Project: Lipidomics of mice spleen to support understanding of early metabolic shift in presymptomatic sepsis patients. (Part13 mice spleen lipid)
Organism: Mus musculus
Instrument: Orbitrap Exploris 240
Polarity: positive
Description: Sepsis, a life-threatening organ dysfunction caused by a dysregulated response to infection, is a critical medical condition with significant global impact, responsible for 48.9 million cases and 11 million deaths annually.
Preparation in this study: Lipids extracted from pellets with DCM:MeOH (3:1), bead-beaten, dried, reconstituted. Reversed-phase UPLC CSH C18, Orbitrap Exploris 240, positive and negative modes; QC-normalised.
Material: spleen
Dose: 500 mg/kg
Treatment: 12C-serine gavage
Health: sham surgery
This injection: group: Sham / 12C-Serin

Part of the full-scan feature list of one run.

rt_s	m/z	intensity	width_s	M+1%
853	1084.672	4.9e5	3	-
853	526.432	4.8e5	38	-
853	323.847	4.6e5	3	-
853	323.597	4.5e5	3	-
853	227.450	4.5e5	3	-
853	324.096	4.0e5	3	-
853	756.634	3.9e5	11	-
853	445.120	3.0e5	9	-
853	496.421	2.5e5	31	-
853	1335.391	2.1e6	5	-
853	355.070	7.5e5	3	-
853	299.062	6.3e5	5	-
853	224.128	4.2e5	40	-
853	624.236	4.2e5	18	58
853	639.660	4.1e5	26	-
853	985.728	3.3e5	9	-
853	1446.380	2.9e5	10	-
853	476.306	2.9e5	13	-
853	473.377	2.7e5	5	-
853	892.543	2.7e5	12	-
853	740.221	2.5e5	13	-
854	870.695	6.7e5	7	-
854	603.532	5.2e5	3	-
854	438.379	4.2e5	5	-
854	484.384	3.5e5	31	-
855	537.536	3.5e5	18	-
855	1356.321	3.2e5	6	-
855	797.627	3.1e5	8	-
855	297.082	3.1e5	12	-
855	1200.072	6.0e5	3	71
855	792.671	5.4e5	6	52
855	1284.362	5.3e5	8	47
855	920.708	3.9e5	3	-
855	1149.315	3.1e5	9	-
855	1371.268	2.1e5	3	-
856	341.305	1.6e6	3	18
856	313.274	1.5e6	3	20
856	687.515	1.3e6	4	43
856	1232.040	1.1e6	3	84
856	1211.110	8.2e5	3	97
856	670.634	7.4e5	3	51
856	749.485	5.1e5	3	-
856	1309.299	3.4e5	3	104
856	710.516	3.2e5	5	-
856	817.471	2.9e5	3	-
856	1413.379	2.6e5	5	129
856	549.507	2.4e5	25	-
856	740.640	2.2e5	8	-
857	597.545	1.8e6	3	39
857	750.408	1.2e6	5	63
857	1271.258	1.1e6	7	55
857	681.497	7.8e5	4	47
857	677.486	4.4e5	5	-
857	950.802	4.0e5	7	-
857	704.508	3.6e5	5	-
857	710.393	3.3e5	5	-
857	755.502	3.3e5	4	-
857	1391.188	2.4e5	5	-
857	1242.081	7.7e5	3	80
857	1084.305	4.0e5	5	82
857	1328.318	3.7e5	5	41
857	1087.307	2.7e5	3	-
857	1342.333	2.6e5	3	90
857	1098.322	2.3e5	4	-
857	699.256	2.1e5	24	-
858	640.588	2.3e6	5	46
858	894.695	1.5e6	4	54
858	1112.340	1.2e6	4	109
858	1099.325	3.8e5	3	-
858	1145.274	3.7e5	10	-
858	1101.321	3.0e5	5	-
858	724.534	2.6e5	8	-
858	696.650	2.4e5	6	-
858	1284.285	2.1e5	7	-
859	645.543	2.3e6	4	41
859	721.596	1.8e6	4	51
859	1156.387	1.7e6	4	91
859	1142.384	1.7e6	4	88
859	1155.382	1.2e6	4	-
859	716.640	9.1e5	5	51
859	1116.513	4.5e5	3	-
859	1141.365	4.2e5	3	-
859	682.635	3.4e5	4	-
859	359.028	3.3e5	3	-
859	668.617	3.3e5	4	-
859	1286.274	2.8e5	6	77
859	1447.257	2.7e5	7	-
859	681.603	2.3e5	3	-
859	1268.343	2.1e5	8	-
859	666.604	9.7e5	4	35
859	661.518	8.7e5	4	43
859	671.560	7.8e5	3	-
859	778.590	6.9e5	9	60
859	242.121	2.3e5	20	-
860	1130.295	2.4e6	3	105
860	1188.362	1.1e6	5	-
860	1186.358	8.9e5	3	95
861	744.593	1.9e6	4	53
861	749.548	1.0e6	4	-
861	772.622	5.1e5	4	53
